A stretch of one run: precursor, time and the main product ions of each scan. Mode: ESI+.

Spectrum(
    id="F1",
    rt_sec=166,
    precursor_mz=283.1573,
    mz_values=[107.0575, 160.1158, 177.1377, 178.1440, 191.1498, 193.1347, 205.1324, 206.1372, 215.0548, 219.1459, 223.1443, 224.1379, 247.1437, 248.1460, 265.1520, 266.1521, 281.1373, 283.1599],
    intensity_values=[5, 3, 100, 14, 6, 3, 11, 3, 4, 9, 17, 4, 63, 14, 47, 3, 19, 36]
)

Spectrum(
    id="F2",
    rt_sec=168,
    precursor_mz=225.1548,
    mz_values=[95.0590, 95.0873, 96.0666, 97.9680, 109.0754, 119.0845, 123.0901, 151.1204, 165.1377, 179.1530, 180.1558, 207.1484, 208.1517, 225.1583],
    intensity_values=[10, 2, 32, 2, 13, 2, 4, 2, 3, 43, 4, 100, 10, 21]
)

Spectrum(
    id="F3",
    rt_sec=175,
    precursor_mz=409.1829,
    mz_values=[349.1829, 350.1850, 407.1888, 407.2477, 409.1832],
    intensity_values=[30, 4, 63, 2, 100]
)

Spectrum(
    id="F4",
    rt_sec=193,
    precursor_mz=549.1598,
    mz_values=[204.0750, 219.0617, 233.0747, 267.1561, 268.0793, 281.1344, 283.1469, 291.1184, 323.1475, 337.1056, 338.1059, 401.1576, 402.1595, 546.2139, 547.2161, 549.1575],
    intensity_values=[5, 5, 8, 6, 8, 5, 5, 4, 9, 52, 9, 100, 14, 4, 70, 6]
)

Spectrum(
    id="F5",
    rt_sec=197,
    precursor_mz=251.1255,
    mz_values=[115.0533, 116.0617, 128.0611, 129.0679, 131.0846, 133.0635, 141.0693, 142.0754, 143.0844, 144.0571, 145.0621, 146.0715, 157.0638, 158.0715, 159.0792, 160.0837, 161.0592, 161.0951, 170.0717, 171.0432, 171.0790, 172.0514, 173.0609, 174.0672, 175.0747, 187.0751, 189.0553, 189.0905, 201.0539, 203.0689, 204.0775, 216.0784, 218.0927, 231.0989, 249.1116, 251.1249],
    intensity_values=[26, 19, 53, 84, 55, 23, 46, 32, 18, 44, 36, 29, 60, 22, 100, 17, 33, 28, 52, 28, 40, 17, 29, 20, 21, 60, 20, 20, 21, 67, 56, 26, 16, 17, 55, 25]
)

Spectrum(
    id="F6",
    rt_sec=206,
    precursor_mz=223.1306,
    mz_values=[67.0553, 77.0366, 81.0692, 93.0676, 95.0858, 97.0635, 109.1001, 119.0890, 121.1011, 123.0795, 124.0524, 135.0808, 160.9903, 162.0302, 179.0079, 185.0496, 223.1295],
    intensity_values=[5, 6, 7, 5, 6, 6, 20, 5, 6, 16, 6, 5, 9, 5, 5, 9, 100]
)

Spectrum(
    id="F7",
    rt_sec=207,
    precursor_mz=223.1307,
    mz_values=[71.0465, 79.0524, 91.0538, 93.0687, 97.0646, 105.0344, 105.0683, 111.0800, 119.0847, 123.0790, 123.1173, 125.0932, 133.0992, 151.1108, 165.1382, 207.1837, 223.1307],
    intensity_values=[6, 6, 9, 7, 5, 9, 5, 7, 12, 8, 6, 8, 5, 8, 15, 5, 100]
)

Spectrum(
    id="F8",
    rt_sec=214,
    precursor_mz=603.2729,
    mz_values=[209.0484, 227.0596, 228.0624, 233.0765, 245.0703, 246.0737, 263.0813, 264.0843, 281.0923, 415.1661, 416.1700, 417.1711, 419.1598, 433.1750],
    intensity_values=[2, 32, 3, 1, 39, 4, 28, 3, 1, 100, 21, 4, 1, 3]
)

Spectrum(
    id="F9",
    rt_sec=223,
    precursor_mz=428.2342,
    mz_values=[105.0673, 133.0861, 181.0489, 217.0513, 232.0721, 233.0734, 250.0813, 303.0905, 425.2346, 425.7256, 426.2272, 428.2330],
    intensity_values=[3, 5, 7, 6, 62, 11, 3, 3, 4, 6, 5, 100]
)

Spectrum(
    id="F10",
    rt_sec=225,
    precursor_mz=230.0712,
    mz_values=[77.0384, 93.0012, 95.0487, 100.9902, 105.0333, 106.0370, 117.0008, 119.0027, 145.0171, 147.9833, 149.0598, 150.0627, 160.9912, 161.9947, 162.9888, 163.0283, 164.9842, 165.9941, 166.9986, 179.0022, 179.9751, 180.0052, 181.0041, 184.0051, 197.0130, 198.0171, 202.0182, 215.0233, 216.0258],
    intensity_values=[13, 1, 3, 7, 86, 5, 8, 2, 11, 10, 31, 4, 100, 8, 1, 6, 2, 9, 1, 75, 2, 5, 1, 5, 55, 3, 1, 25, 3]
)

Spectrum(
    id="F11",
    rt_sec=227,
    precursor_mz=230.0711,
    mz_values=[77.0386, 93.0005, 95.0494, 97.9705, 100.9899, 105.0332, 106.0365, 117.0018, 119.0013, 137.0118, 145.0167, 147.9832, 149.0599, 160.9913, 161.9934, 162.9891, 163.0274, 164.9818, 165.9951, 179.0025, 179.9746, 180.0052, 181.0436, 182.9928, 184.0032, 185.0097, 197.0126, 198.0161, 201.0047, 202.0154, 215.0232, 216.0240],
    intensity_values=[15, 2, 2, 1, 9, 100, 11, 6, 3, 1, 11, 13, 37, 94, 4, 2, 8, 2, 14, 68, 1, 6, 2, 2, 6, 2, 67, 3, 2, 2, 27, 1]
)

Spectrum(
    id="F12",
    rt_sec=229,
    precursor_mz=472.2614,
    mz_values=[83.0495, 149.0594, 173.0978, 181.0392, 233.0791, 234.0827, 259.0898, 261.1105, 263.1271, 264.1290, 265.1417, 267.1584, 301.1013, 311.0837, 469.2711, 469.7593, 470.2523, 472.2609],
    intensity_values=[3, 2, 2, 2, 21, 4, 2, 16, 12, 2, 7, 3, 2, 2, 6, 2, 2, 100]
)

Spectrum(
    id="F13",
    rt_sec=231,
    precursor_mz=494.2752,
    mz_values=[89.0596, 133.0891, 144.0785, 218.1027, 227.0612, 233.0798, 245.0687, 251.1617, 262.1265, 265.1377, 267.1218, 267.1531, 269.0411, 277.0954, 281.1374, 281.1655, 283.1565, 287.1320, 321.1906, 337.1079, 437.1556, 491.2685, 491.7694, 494.2750],
    intensity_values=[1, 1, 1, 1, 1, 2, 1, 3, 1, 1, 1, 1, 1, 1, 1, 1, 1, 1, 1, 1, 1, 3, 2, 100]
)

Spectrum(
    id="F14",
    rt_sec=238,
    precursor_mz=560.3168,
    mz_values=[89.0577, 133.0878, 144.0765, 177.1125, 249.1482, 277.1042, 337.1127, 351.1841, 351.2149, 557.3106, 557.8149, 558.3195, 560.3167],
    intensity_values=[1, 1, 1, 1, 1, 1, 1, 1, 1, 1, 1, 1, 100]
)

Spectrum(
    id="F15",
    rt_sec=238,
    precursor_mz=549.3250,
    mz_values=[89.0598, 97.0636, 123.0432, 124.0821, 133.0869, 144.0768, 163.0397, 164.0566, 165.0575, 166.0903, 175.0963, 177.1135, 199.0970, 221.1392, 233.0791, 265.1435, 337.1086, 337.2059, 338.1132, 339.1150, 523.2929, 545.7939],
    intensity_values=[34, 5, 7, 5, 56, 21, 35, 5, 8, 14, 6, 27, 6, 12, 21, 5, 100, 6, 16, 6, 6, 6]
)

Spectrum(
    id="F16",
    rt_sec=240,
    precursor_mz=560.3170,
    mz_values=[89.0602, 102.0686, 131.0699, 133.0869, 146.0915, 233.0769, 249.1502, 334.1721, 335.1856, 336.1884, 337.1102, 337.1606, 337.2018, 338.1073, 347.1490, 349.1679, 349.2027, 351.1828, 560.3162],
    intensity_values=[31, 13, 6, 54, 8, 5, 9, 5, 10, 5, 86, 4, 7, 8, 4, 6, 5, 7, 100]
)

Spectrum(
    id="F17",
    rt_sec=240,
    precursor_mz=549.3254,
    mz_values=[181.0497, 181.0879, 233.0833, 237.1121, 238.1137, 241.0791, 251.1653, 267.1563, 325.2032, 327.1259, 335.1519, 335.1820, 337.1085, 337.2006, 338.1135, 339.1107, 547.2584],
    intensity_values=[6, 4, 12, 41, 7, 3, 11, 5, 6, 4, 4, 13, 100, 5, 22, 4, 4]
)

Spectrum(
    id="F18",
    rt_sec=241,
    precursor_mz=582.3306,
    mz_values=[89.0593, 102.0674, 133.0878, 177.0565, 177.1119, 237.1105, 238.1163, 239.1221, 268.0865, 319.0995, 337.1048, 365.1406, 365.1935, 365.2333, 366.1407, 367.1725, 367.2116, 579.2650, 579.3156, 580.3121, 582.3315],
    intensity_values=[11, 4, 9, 2, 7, 21, 5, 2, 3, 2, 5, 22, 6, 3, 3, 4, 7, 2, 3, 2, 100]
)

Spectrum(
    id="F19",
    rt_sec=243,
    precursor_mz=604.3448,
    mz_values=[89.0576, 133.0860, 177.1126, 249.1487, 337.1056, 375.1553, 379.2141, 381.1902, 411.1360, 429.1631, 601.2706, 601.3638, 601.8403, 602.2686, 604.3447],
    intensity_values=[2, 3, 3, 2, 3, 2, 2, 2, 2, 2, 3, 2, 2, 2, 100]
)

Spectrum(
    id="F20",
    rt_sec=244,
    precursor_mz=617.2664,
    mz_values=[89.0599, 107.0487, 125.9927, 133.0867, 144.0755, 176.0367, 177.1139, 267.9453, 269.9398, 274.9387, 275.0787, 287.9501, 289.9468, 290.9301, 291.9439, 311.9498, 317.1151, 329.9621, 331.9583, 333.9555, 335.1006, 336.9591, 351.9650, 353.9582, 373.9695, 393.9753, 411.9841, 413.9797, 415.9796, 455.9961, 457.9913, 476.0003, 477.9962, 540.0143, 558.0248, 617.2656],
    intensity_values=[1, 1, 1, 2, 1, 1, 1, 1, 2, 1, 1, 1, 2, 1, 1, 1, 1, 1, 2, 1, 3, 1, 1, 1, 1, 4, 1, 2, 2, 3, 1, 5, 7, 18, 5, 100]
)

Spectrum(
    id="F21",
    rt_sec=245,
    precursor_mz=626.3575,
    mz_values=[89.0605, 102.0666, 133.0878, 181.0499, 289.9546, 331.9571, 394.9807, 413.9828, 414.9844, 415.9786, 456.9950, 477.0028, 477.9977, 479.0004, 540.0132, 541.0152, 542.0181, 559.0248, 622.0417, 623.0413, 624.0444, 626.3555],
    intensity_values=[1, 2, 2, 2, 1, 2, 1, 1, 1, 1, 2, 2, 2, 3, 2, 9, 3, 3, 5, 100, 26, 30]
)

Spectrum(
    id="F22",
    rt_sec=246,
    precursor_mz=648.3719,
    mz_values=[133.0856, 177.1135, 233.0835, 245.0821, 323.1913, 337.1104, 338.1153, 349.2062, 430.3359, 645.3081, 645.3665, 646.3289, 648.3709],
    intensity_values=[3, 2, 3, 2, 1, 12, 2, 1, 2, 2, 2, 1, 100]
)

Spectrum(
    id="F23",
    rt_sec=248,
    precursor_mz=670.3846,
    mz_values=[89.0592, 144.0809, 166.0894, 181.0517, 249.1477, 423.2263, 667.3553, 670.3838],
    intensity_values=[3, 2, 2, 2, 3, 2, 3, 100]
)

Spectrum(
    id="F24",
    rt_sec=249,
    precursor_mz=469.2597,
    mz_values=[99.0452, 133.0981, 160.9935, 199.0617, 207.1491, 233.0769, 234.0862, 261.1134, 277.1033, 293.1381, 351.1725, 449.2532, 466.2846, 467.2576, 467.3194, 469.2613],
    intensity_values=[11, 10, 13, 12, 35, 21, 11, 21, 12, 11, 11, 17, 18, 83, 11, 100]
)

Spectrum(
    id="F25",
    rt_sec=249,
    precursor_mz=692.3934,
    mz_values=[133.0866, 144.0790, 163.0383, 177.1133, 339.1424, 485.2151, 486.2237, 689.3793, 692.3913],
    intensity_values=[2, 2, 2, 2, 2, 2, 2, 3, 100]
)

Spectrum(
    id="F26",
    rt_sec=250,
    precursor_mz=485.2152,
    mz_values=[107.0486, 158.9952, 181.0494, 223.0944, 233.0792, 249.1444, 483.2214, 483.2774, 485.2142],
    intensity_values=[12, 4, 7, 4, 5, 6, 7, 7, 100]
)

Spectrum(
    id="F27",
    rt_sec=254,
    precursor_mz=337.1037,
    mz_values=[153.0917, 229.0719, 319.2369, 321.1679, 335.1827, 337.1033],
    intensity_values=[9, 11, 7, 8, 100, 64]
)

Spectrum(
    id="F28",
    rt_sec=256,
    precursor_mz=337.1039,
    mz_values=[185.0861, 229.0681, 247.0832, 335.1818, 337.1042],
    intensity_values=[2, 2, 2, 100, 11]
)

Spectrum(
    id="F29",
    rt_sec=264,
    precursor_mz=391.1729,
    mz_values=[83.0836, 93.0723, 97.1017, 111.0794, 121.0986, 125.0956, 126.0991, 127.0740, 129.0921, 131.0840, 139.0746, 143.1044, 157.0847, 171.1008, 175.0939, 189.1120, 203.1274, 213.1106, 217.1415, 227.1306, 231.1223, 245.1369, 262.1178, 263.1657, 335.1797, 355.2039, 373.2142, 389.1912, 391.1752],
    intensity_values=[37, 14, 17, 71, 14, 41, 17, 15, 17, 16, 24, 17, 61, 24, 18, 17, 24, 28, 20, 38, 41, 30, 16, 17, 16, 13, 31, 49, 100]
)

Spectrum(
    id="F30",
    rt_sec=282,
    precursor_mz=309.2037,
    mz_values=[95.0831, 105.0322, 119.0859, 123.0816, 147.1156, 171.1165, 173.1266, 175.0735, 290.2108, 307.1855, 309.2030],
    intensity_values=[10, 7, 6, 6, 7, 6, 6, 5, 6, 15, 100]
)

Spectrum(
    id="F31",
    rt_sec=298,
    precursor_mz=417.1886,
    mz_values=[99.0438, 109.1038, 207.0961, 211.0629, 229.0762, 233.0777, 234.0818, 251.1179, 261.1081, 272.1910, 333.1779, 387.1994, 399.1715, 401.2142, 417.1884],
    intensity_values=[5, 5, 11, 6, 6, 49, 8, 5, 5, 5, 5, 5, 5, 7, 100]
)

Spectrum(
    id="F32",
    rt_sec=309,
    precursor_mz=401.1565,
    mz_values=[115.9591, 229.0746, 233.0765, 401.1560],
    intensity_values=[3, 3, 4, 100]
)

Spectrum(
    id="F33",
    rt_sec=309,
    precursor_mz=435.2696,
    mz_values=[105.0329, 139.0498, 227.0614, 245.1342, 335.1776, 417.2626, 432.2970, 433.1938, 433.2190, 433.2561, 433.2933, 435.2708],
    intensity_values=[3, 6, 4, 2, 3, 3, 3, 4, 6, 23, 9, 100]
)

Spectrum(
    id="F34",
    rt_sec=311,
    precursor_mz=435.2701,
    mz_values=[160.9920, 333.1955, 335.1944, 417.2419, 432.2743, 433.2247, 433.2572, 435.2714],
    intensity_values=[4, 4, 6, 5, 4, 12, 35, 100]
)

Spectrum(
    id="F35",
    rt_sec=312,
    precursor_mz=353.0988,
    mz_values=[109.0645, 121.0259, 160.9886, 178.9998, 351.2086, 353.0981],
    intensity_values=[5, 6, 7, 8, 11, 100]
)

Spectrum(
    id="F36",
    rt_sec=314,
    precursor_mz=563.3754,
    mz_values=[137.0952, 166.0863, 171.1009, 227.1270, 233.0737, 261.1064, 337.1010, 363.2072, 421.2700, 561.3417, 563.3762],
    intensity_values=[1, 1, 1, 4, 1, 1, 2, 1, 1, 7, 100]
)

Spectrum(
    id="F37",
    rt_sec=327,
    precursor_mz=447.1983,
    mz_values=[105.0652, 123.0441, 261.1084, 323.1879, 335.1869, 353.2024, 445.2209, 445.3039, 447.1984],
    intensity_values=[3, 2, 5, 4, 5, 4, 20, 7, 100]
)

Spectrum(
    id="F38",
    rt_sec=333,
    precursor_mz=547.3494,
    mz_values=[97.1004, 107.0850, 125.0929, 143.1031, 171.1006, 199.1312, 217.1429, 221.1137, 227.1258, 233.0756, 249.1439, 259.1729, 261.1090, 307.0913, 337.1034, 359.2411, 369.2314, 373.2386, 387.2380, 388.2491, 545.3423],
    intensity_values=[13, 27, 58, 28, 40, 14, 18, 14, 35, 18, 18, 20, 17, 52, 66, 32, 14, 14, 55, 14, 100]
)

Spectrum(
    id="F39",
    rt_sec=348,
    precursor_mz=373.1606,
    mz_values=[268.2628, 269.2631, 371.2736, 373.1633],
    intensity_values=[100, 23, 11, 48]
)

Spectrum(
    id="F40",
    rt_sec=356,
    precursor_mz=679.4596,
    mz_values=[191.1395, 249.1488, 337.1035, 338.1034, 339.1104, 363.1142, 363.1707, 363.2095, 365.1341, 365.1966, 365.2261, 366.1373, 366.2331, 367.1368, 367.2068, 367.2393, 677.3179, 677.4337, 677.9026, 679.4593],
    intensity_values=[3, 4, 82, 13, 6, 3, 5, 7, 100, 6, 12, 20, 5, 4, 3, 3, 3, 13, 3, 93]
)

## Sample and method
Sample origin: Homo sapiens
Acquired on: maXis
Preparation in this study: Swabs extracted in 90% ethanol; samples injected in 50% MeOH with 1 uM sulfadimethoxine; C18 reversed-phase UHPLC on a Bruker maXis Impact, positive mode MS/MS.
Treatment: before probiotic supplement
Method: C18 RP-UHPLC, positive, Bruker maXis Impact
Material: rectal swab
Clinical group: pregnant
Title: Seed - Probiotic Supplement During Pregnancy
